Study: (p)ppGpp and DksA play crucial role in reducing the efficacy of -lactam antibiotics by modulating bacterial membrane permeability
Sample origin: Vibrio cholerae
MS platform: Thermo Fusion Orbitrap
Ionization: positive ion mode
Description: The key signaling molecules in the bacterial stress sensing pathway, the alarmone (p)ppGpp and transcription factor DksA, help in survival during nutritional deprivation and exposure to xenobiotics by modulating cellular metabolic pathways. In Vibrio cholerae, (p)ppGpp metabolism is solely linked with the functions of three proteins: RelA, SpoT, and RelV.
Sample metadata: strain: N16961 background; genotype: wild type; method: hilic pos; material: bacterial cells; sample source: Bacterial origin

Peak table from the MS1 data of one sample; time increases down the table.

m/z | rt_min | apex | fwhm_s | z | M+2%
226.1591 | 3.75 | 6.4e3 | 32 | - | -
258.1700 | 3.78 | 6.7e4 | 12 | 1 | -
305.3033 | 3.78 | 8.6e3 | 19 | - | -
545.6990 | 3.78 | 6.6e3 | 14 | - | -
217.1071 | 3.78 | 6.1e3 | 16 | - | -
227.9685 | 3.81 | 3.8e4 | 18 | - | -
153.0538 | 3.81 | 2.8e4 | 20 | - | -
183.0626 | 3.81 | 2.0e4 | 18 | - | -
109.0761 | 3.81 | 1.8e4 | 359 | - | -
191.0096 | 3.81 | 1.6e4 | 16 | - | -
211.9945 | 3.81 | 1.3e4 | 16 | - | -
561.6730 | 3.81 | 7.9e3 | 12 | - | -
167.0676 | 3.81 | 7.3e3 | 12 | - | -
113.0711 | 3.81 | 6.5e3 | 14 | - | -
168.0516 | 3.84 | 1.9e4 | 18 | - | -
210.1098 | 3.84 | 1.5e4 | 18 | - | -
411.8103 | 3.84 | 1.3e4 | 18 | - | -
184.0465 | 3.84 | 8.4e3 | 12 | - | -
153.0407 | 3.84 | 7.9e3 | 14 | - | -
248.0181 | 3.84 | 7.6e3 | 12 | - | -
596.2928 | 3.84 | 7.4e3 | 12 | - | -
181.0469 | 3.84 | 5.9e3 | 7 | - | -
174.0387 | 3.87 | 8.0e4 | 18 | - | -
413.8077 | 3.87 | 1.6e4 | 16 | - | -
365.7072 | 3.87 | 1.5e4 | 67 | - | -
341.0621 | 3.87 | 1.4e4 | 14 | - | -
303.1061 | 3.87 | 1.4e4 | 12 | - | -
446.2610 | 3.87 | 1.2e4 | 11 | - | -
184.0427 | 3.87 | 1.1e4 | 12 | - | -
397.8336 | 3.87 | 1.0e4 | 14 | - | -
395.8365 | 3.87 | 8.6e3 | 12 | - | -
156.0516 | 3.87 | 8.5e3 | 11 | - | -
154.0836 | 3.87 | 8.4e3 | 16 | - | -
182.0785 | 3.87 | 8.4e3 | 12 | - | -
563.6700 | 3.87 | 7.4e3 | 7 | - | -
499.5958 | 3.87 | 6.3e3 | 18 | - | -
101.0710 | 3.87 | 6.0e3 | 37 | - | -
155.0676 | 3.90 | 1.6e4 | 18 | - | -
81.0449 | 3.90 | 1.2e4 | 260 | - | -
415.8051 | 3.90 | 9.7e3 | 14 | - | -
337.8778 | 3.90 | 9.4e3 | 9 | - | -
219.0027 | 3.90 | 7.5e3 | 16 | - | -
685.2037 | 3.90 | 7.1e3 | 25 | - | -
339.8752 | 3.90 | 6.5e3 | 11 | - | -
260.1605 | 3.93 | 3.1e4 | 25 | - | -
268.1041 | 3.93 | 2.4e4 | 23 | - | -
227.1754 | 3.93 | 7.1e3 | 23 | - | -
306.0599 | 3.96 | 2.2e4 | 20 | - | -
929.3134 | 3.96 | 8.6e3 | 37 | - | -
869.4835 | 3.96 | 7.2e3 | 28 | - | -
298.1164 | 3.96 | 6.9e3 | 14 | - | -
110.0601 | 3.96 | 6.1e3 | 39 | - | -
345.7385 | 3.99 | 1.7e4 | 62 | - | -
197.8733 | 3.99 | 8.2e3 | 60 | - | -
899.4343 | 3.99 | 7.7e3 | 46 | - | -
194.8549 | 3.99 | 7.1e3 | 23 | - | -
81.0700 | 3.99 | 6.7e3 | 30 | - | -
230.8101 | 3.99 | 6.5e3 | 48 | - | -
282.2793 | 3.99 | 6.5e3 | 53 | - | -
213.8472 | 4.02 | 3.5e4 | 71 | - | -
213.0272 | 4.02 | 1.7e4 | 16 | - | -
822.6693 | 4.02 | 1.4e4 | 55 | - | -
435.6450 | 4.02 | 1.4e4 | 73 | - | -
439.6398 | 4.02 | 1.3e4 | 57 | - | -
419.6711 | 4.02 | 1.3e4 | 67 | - | -
901.4314 | 4.02 | 1.3e4 | 46 | - | -
513.5722 | 4.02 | 1.2e4 | 67 | - | -
903.4290 | 4.02 | 1.2e4 | 51 | - | -
141.9129 | 4.02 | 9.5e3 | 136 | - | -
847.5932 | 4.02 | 9.1e3 | 55 | - | -
283.2246 | 4.02 | 8.2e3 | 139 | - | -
284.2949 | 4.02 | 8.1e3 | 124 | - | -
904.3897 | 4.02 | 7.1e3 | 37 | - | -
197.0533 | 4.02 | 6.7e3 | 7 | - | -
871.4811 | 4.02 | 6.6e3 | 41 | - | -
331.7619 | 4.02 | 6.5e3 | 20 | - | -
945.2874 | 4.02 | 6.2e3 | 25 | - | -
196.9524 | 4.02 | 5.9e3 | 37 | - | -
136.0216 | 4.05 | 3.1e4 | 368 | - | -
363.7097 | 4.05 | 2.9e4 | 69 | - | -
840.6406 | 4.05 | 1.9e4 | 51 | - | -
421.6683 | 4.05 | 1.5e4 | 69 | - | -
880.5021 | 4.05 | 1.4e4 | 50 | - | -
882.4994 | 4.05 | 1.3e4 | 51 | - | -
291.7747 | 4.05 | 1.3e4 | 66 | - | -
254.9668 | 4.05 | 1.1e4 | 48 | - | -
820.6723 | 4.05 | 1.0e4 | 51 | - | -
906.3868 | 4.05 | 1.0e4 | 51 | - | -
284.8054 | 4.05 | 9.2e3 | 85 | - | -
927.3164 | 4.05 | 8.4e3 | 41 | - | -
190.8232 | 4.05 | 8.2e3 | 32 | - | -
556.2754 | 4.05 | 7.9e3 | 59 | - | -
104.9924 | 4.05 | 7.7e3 | 60 | - | -
865.5645 | 4.05 | 7.6e3 | 28 | - | -
834.6492 | 4.05 | 6.9e3 | 37 | - | -
701.4095 | 4.05 | 6.7e3 | 43 | - | -
913.3395 | 4.05 | 6.2e3 | 16 | - | -
846.5568 | 4.05 | 5.9e3 | 14 | - | -
437.6423 | 4.08 | 2.0e4 | 62 | - | -
861.5699 | 4.08 | 1.8e4 | 50 | - | -
